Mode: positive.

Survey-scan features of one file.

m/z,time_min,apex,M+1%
145.932,5.46,1.3e1,-
659.216,5.47,7.6e1,-
186.960,5.47,7.3e1,-
111.523,5.47,2.0e1,-
113.966,5.48,4.8e1,-
128.957,5.50,4.2e1,-
141.963,5.51,5.4e1,-
184.982,5.56,2.4e1,-
170.002,5.56,1.0e1,-
581.151,5.58,1.0e1,-
101.042,5.58,6.1e0,-
241.880,5.61,1.3e1,-
141.962,5.64,5.0e1,-
100.506,5.65,1.6e1,-
112.018,5.66,4.5e1,-
130.014,5.66,1.4e1,-
128.954,5.67,3.4e1,-
111.982,5.67,1.5e1,-
772.263,5.67,1.1e1,-
139.037,5.67,1.2e1,-
159.965,5.68,2.1e1,-
141.003,5.68,8.1e0,-
102.013,5.69,1.3e1,-
156.973,5.70,2.5e1,-
102.017,5.70,1.5e1,-
143.982,5.70,7.7e0,-
113.966,5.73,3.8e1,-
114.977,5.73,1.4e1,-
113.019,5.74,1.2e1,-
185.982,5.75,7.1e0,-
110.021,5.76,3.0e1,-
171.999,5.78,3.0e1,-
667.219,5.78,1.4e1,-
141.964,5.79,5.3e1,-
145.938,5.83,1.4e1,-
100.510,5.84,1.8e1,-
160.956,5.86,5.1e0,-
101.042,5.87,8.1e0,-
182.985,5.88,2.8e1,-
110.016,5.89,3.0e1,-
114.970,5.89,1.2e1,-
125.971,5.89,7.4e0,-
113.966,5.91,4.4e1,-
186.962,5.92,8.4e1,-
130.017,5.93,1.3e1,-
145.935,5.94,1.5e1,-
141.963,5.97,6.1e1,-
113.969,5.97,4.7e1,-
172.997,5.98,9.1e0,-
111.522,5.99,1.9e1,-
131.969,5.99,1.0e1,-
156.971,6.00,2.2e1,-
130.008,6.00,1.7e1,-
241.876,6.02,1.1e1,-
112.015,6.04,4.0e1,-
186.957,6.05,8.5e1,-
699.208,6.06,8.5e1,-
451.260,6.06,5.8e1,-
149.955,6.06,2.3e1,-
112.534,6.08,9.0e0,-
100.511,6.10,1.9e1,-
102.018,6.11,1.3e1,-
110.020,6.11,3.8e1,-
151.962,6.16,8.7e0,-
113.965,6.16,4.3e1,-
223.975,6.16,8.1e0,-
102.508,6.16,7.1e0,-
158.001,6.17,2.8e1,-
115.960,6.17,8.1e0,-
172.984,6.18,1.3e1,-
176.967,6.18,8.2e0,-
186.960,6.20,8.7e1,-
112.017,6.20,4.6e1,-
119.058,6.20,7.1e0,-
171.989,6.23,2.5e1,-
111.978,6.23,1.6e1,-
258.871,6.23,1.2e1,-
111.527,6.24,2.4e1,-
100.015,6.27,5.1e0,-
223.981,6.29,7.2e0,-
171.997,6.30,3.1e1,-
430.128,6.31,2.4e1,-
128.947,6.32,3.6e1,-
141.956,6.32,3.5e1,-
139.032,6.33,1.4e1,-
139.988,6.33,1.1e1,-
186.960,6.35,8.5e1,-
151.959,6.37,5.6e0,-
113.966,6.38,5.3e1,-
447.223,6.38,5.6e1,-
100.504,6.38,1.4e1,-
141.964,6.39,5.9e1,-
761.228,6.41,6.8e1,-
110.021,6.42,3.8e1,-
111.983,6.43,1.2e1,-
186.964,6.44,8.6e1,-
111.519,6.46,1.9e1,-
157.049,6.46,7.1e0,-
112.019,6.48,5.4e1,-
110.015,6.48,3.4e1,-
101.055,6.48,1.0e1,-
128.956,6.49,3.8e1,-
139.041,6.49,7.8e0,-
145.950,6.51,1.1e1,-
139.995,6.51,8.9e0,-
141.963,6.53,6.7e1,-
183.983,6.55,4.1e0,-
158.000,6.57,2.3e1,-
112.515,6.57,8.9e0,-
115.955,6.58,6.3e0,-
102.022,6.59,1.4e1,-
127.974,6.59,9.1e0,-
149.973,6.59,8.8e0,-
140.959,6.60,7.1e0,-
182.981,6.60,2.9e1,-
114.965,6.60,9.9e0,-
112.016,6.61,5.7e1,-
113.962,6.62,4.0e1,-
117.960,6.64,5.1e0,-
145.946,6.65,9.9e0,-
258.898,6.66,1.2e1,-
113.013,6.66,1.1e1,-
100.016,6.66,6.1e0,-
156.963,6.67,1.5e1,-
142.973,6.68,1.2e1,-
117.940,6.68,6.1e0,-
481.281,6.69,7.1e0,-
100.513,6.70,1.9e1,-
187.964,6.70,8.1e0,-
141.966,6.71,6.2e1,-
113.960,6.71,3.6e1,-
113.017,6.71,1.1e1,-
128.952,6.75,4.5e1,-
143.965,6.76,1.3e1,-
147.056,6.76,7.1e0,-
147.982,6.76,5.6e0,-
141.961,6.77,6.3e1,-
125.983,6.77,4.1e0,-
100.516,6.78,1.6e1,-
117.959,6.78,6.1e0,-
151.949,6.78,5.6e0,-
126.977,6.78,4.1e0,-
169.986,6.79,1.9e1,-
130.010,6.79,1.3e1,-
171.994,6.81,3.6e1,-
112.017,6.82,6.8e1,-
113.966,6.82,4.6e1,-
110.016,6.82,3.7e1,-
141.010,6.82,1.5e1,-
242.890,6.82,6.0e0,-
110.020,6.82,4.6e1,-
140.956,6.82,8.1e0,-
185.989,6.83,8.1e0,-
1572.220,6.85,4.1e0,-
171.985,6.87,2.6e1,-
100.510,6.87,2.0e1,-
142.956,6.87,6.1e0,-
175.042,6.90,4.1e0,-
143.957,6.91,1.6e1,-
101.048,6.91,9.9e0,-
271.194,6.92,5.4e1,-
111.522,6.92,1.9e1,-
112.520,6.92,7.1e0,-
158.008,6.93,3.5e1,-
223.979,6.93,6.1e0,-
113.966,6.95,4.8e1,-
114.968,6.95,9.7e0,-
224.022,6.95,5.1e0,-
131.971,6.96,9.1e0,-
147.045,6.96,5.8e0,-
112.018,6.97,6.1e1,-
169.972,6.98,1.9e1,-
159.957,6.98,1.9e1,-
111.982,6.98,1.8e1,-
141.961,6.98,5.1e1,-
102.008,6.98,1.0e1,-
599.297,7.00,5.5e1,-
100.511,7.00,1.8e1,-
447.326,7.02,3.0e0,-
130.009,7.03,1.6e1,-
113.968,7.05,4.3e1,14
149.960,7.05,2.5e1,-
111.523,7.05,1.6e1,-
141.965,7.06,6.2e1,-
113.018,7.09,1.2e1,-
131.965,7.10,7.1e0,-
171.993,7.12,2.9e1,-
176.981,7.12,9.1e0,-
143.971,7.13,1.6e1,-
119.055,7.13,1.0e1,-
154.985,7.14,2.7e1,-
111.980,7.14,2.4e1,-
114.969,7.15,1.2e1,-
185.987,7.16,1.3e1,-
156.961,7.17,1.9e1,-
144.980,7.18,7.1e0,-
497.132,7.20,1.0e1,-
171.998,7.20,3.1e1,-
112.521,7.21,1.0e1,-
112.017,7.22,5.2e1,-
149.949,7.22,1.0e1,-
100.507,7.23,2.1e1,-
100.015,7.25,7.1e0,-
158.008,7.26,3.0e1,-
184.977,7.28,2.7e1,-
147.057,7.28,9.1e0,-
146.986,7.28,5.1e0,-
153.995,7.29,5.8e0,-
112.019,7.32,6.7e1,-
115.965,7.33,1.2e1,-
201.014,7.34,1.7e1,-
111.980,7.34,1.3e1,-
143.044,7.34,1.0e1,-
111.515,7.36,2.1e1,-
113.017,7.37,1.7e1,-
282.933,7.37,7.1e0,-
100.512,7.37,2.5e1,-
183.977,7.38,4.1e0,-
140.998,7.39,8.2e0,-
112.015,7.41,6.5e1,-
171.994,7.41,3.5e1,-
184.987,7.41,3.1e1,-
110.020,7.42,4.3e1,-
401.172,7.42,4.2e1,-
128.955,7.42,4.1e1,-
145.000,7.42,7.1e0,-
113.966,7.43,5.0e1,-
119.069,7.44,5.3e0,-
112.517,7.46,1.0e1,-
158.007,7.47,3.5e1,-
112.019,7.48,7.1e1,-
110.017,7.48,4.3e1,-
275.885,7.48,1.4e1,-
126.965,7.48,6.9e0,-
139.021,7.48,1.2e1,-
102.508,7.48,8.1e0,-
100.510,7.51,2.5e1,-
241.884,7.51,2.3e1,-
147.969,7.51,1.2e1,-
113.017,7.53,1.2e1,-
145.958,7.53,1.3e1,-
200.018,7.53,6.4e0,-
224.010,7.53,6.1e0,-
151.952,7.53,4.1e0,-
128.956,7.55,4.5e1,-
143.957,7.55,1.1e1,-
115.966,7.55,9.1e0,-
159.964,7.57,2.9e1,-
145.938,7.57,1.5e1,-
139.993,7.58,1.1e1,-
110.020,7.59,4.6e1,-
102.031,7.59,1.1e1,-
113.967,7.59,5.1e1,-
112.520,7.60,1.4e1,-
107.076,7.60,3.0e0,-
128.953,7.61,4.2e1,-
112.962,7.63,1.0e1,-
275.905,7.64,1.1e1,-
141.954,7.65,4.1e1,-
159.964,7.68,2.2e1,-
117.930,7.69,1.0e1,-
309.095,7.71,5.7e1,-
100.506,7.73,2.2e1,-
111.982,7.75,1.3e1,-
102.039,7.79,1.1e1,-
125.969,7.79,6.1e0,-
141.961,7.80,7.1e1,-
128.958,7.80,4.0e1,-
237.159,7.81,5.1e0,-
140.001,7.81,1.3e1,-
100.511,7.82,2.4e1,-
112.962,7.82,1.2e1,-
113.965,7.83,4.6e1,-
111.525,7.83,2.7e1,-
110.020,7.84,5.5e1,-
156.964,7.84,2.1e1,-
126.976,7.84,6.1e0,-
117.972,7.84,5.1e0,-
184.986,7.85,3.8e1,-
112.017,7.86,7.2e1,-
158.003,7.86,3.1e1,-
176.977,7.86,1.0e1,-
149.955,7.86,2.6e1,-
143.975,7.86,1.8e1,-
145.926,7.86,1.4e1,-
166.005,7.86,5.1e0,-
145.946,7.87,1.6e1,-
100.010,7.89,9.1e0,-
100.506,7.91,2.2e1,-
101.040,7.91,6.1e0,-
187.957,7.93,7.2e0,-
607.311,7.96,8.3e1,-
303.909,7.96,1.1e1,-
680.275,7.97,2.8e1,-
568.323,7.98,5.2e1,-
112.959,7.98,1.0e1,-
130.019,7.99,1.1e1,-
112.518,8.00,1.6e1,-
111.523,8.01,2.2e1,-
159.966,8.02,3.4e1,-
143.964,8.02,2.6e1,-
113.002,8.02,8.4e0,-
148.972,8.03,5.1e0,-
201.010,8.05,2.2e1,-
112.522,8.05,1.7e1,-
165.985,8.05,1.4e1,-
110.514,8.05,8.1e0,-
139.986,8.07,1.7e1,-
119.057,8.08,7.1e0,-
101.042,8.08,6.1e0,-
100.511,8.09,2.4e1,-
172.964,8.09,8.6e0,-
111.534,8.13,1.0e1,-
157.048,8.13,7.1e0,-
102.090,8.13,1.0e1,-
128.961,8.14,4.8e1,-
201.009,8.14,1.7e1,-
187.953,8.16,1.4e1,-
112.512,8.18,9.3e0,-
160.955,8.19,4.1e0,-
115.959,8.19,8.5e0,-
187.972,8.20,9.1e0,-
114.969,8.20,8.7e0,-
131.982,8.21,6.1e0,-
112.524,8.22,1.5e1,-
224.002,8.22,9.1e0,-
113.966,8.23,5.4e1,-
303.872,8.23,2.2e1,-
145.973,8.23,7.3e0,-
208.945,8.23,7.1e0,-
143.964,8.24,1.7e1,-
145.949,8.25,1.5e1,-
112.017,8.27,9.1e1,-
172.007,8.27,3.0e1,-
111.523,8.27,2.3e1,-
113.017,8.27,1.8e1,-
126.978,8.27,1.0e1,-
125.996,8.27,4.1e0,-
117.953,8.30,6.1e0,-
110.527,8.30,6.7e0,-
165.067,8.30,4.1e0,-
228.198,8.31,3.9e1,-
114.016,8.31,5.6e0,-
154.958,8.32,6.6e0,-
137.976,8.33,6.1e0,-
141.960,8.34,5.5e1,-
112.529,8.34,1.1e1,-
147.951,8.34,5.5e0,-
100.510,8.35,2.6e1,-
110.021,8.36,5.4e1,-
141.966,8.37,6.4e1,-
182.985,8.38,3.8e1,-
113.017,8.39,1.7e1,-
114.963,8.39,1.3e1,-
241.889,8.40,3.2e1,-
130.025,8.40,7.4e0,-
201.014,8.41,2.0e1,-
110.018,8.41,4.9e1,-
223.993,8.41,1.5e1,-
187.976,8.41,1.0e1,-
128.951,8.42,3.9e1,-
172.990,8.42,2.3e1,-
169.971,8.42,1.2e1,-
142.980,8.42,8.7e0,-
127.969,8.43,4.6e0,-
149.951,8.44,1.6e1,-
115.965,8.46,9.1e0,-
141.964,8.48,7.0e1,-
102.090,8.49,3.0e0,-
101.074,8.52,1.4e1,-
114.976,8.52,8.5e0,-
109.029,8.52,5.1e0,-
143.958,8.53,2.0e1,-
142.967,8.53,1.4e1,-
113.967,8.54,4.7e1,-
111.524,8.54,3.4e1,-
171.994,8.54,2.8e1,-
187.975,8.54,7.4e0,-
100.510,8.57,2.7e1,-
176.961,8.57,7.1e0,-
128.956,8.60,4.7e1,-
113.013,8.60,1.8e1,-
113.005,8.61,1.2e1,-
110.017,8.63,4.3e1,-
199.980,8.63,1.2e1,-
111.970,8.63,9.1e0,-
141.958,8.63,6.1e1,-
113.967,8.63,4.6e1,-
153.973,8.63,1.1e1,-
110.021,8.65,4.7e1,-
159.964,8.65,3.0e1,-
148.966,8.65,6.1e0,-
169.978,8.68,2.0e1,-
165.975,8.68,1.2e1,-
101.081,8.69,5.1e0,-
139.982,8.72,1.5e1,-
160.959,8.72,6.1e0,-
242.887,8.73,8.1e0,-
184.982,8.74,3.9e1,-
112.949,8.74,6.1e0,-
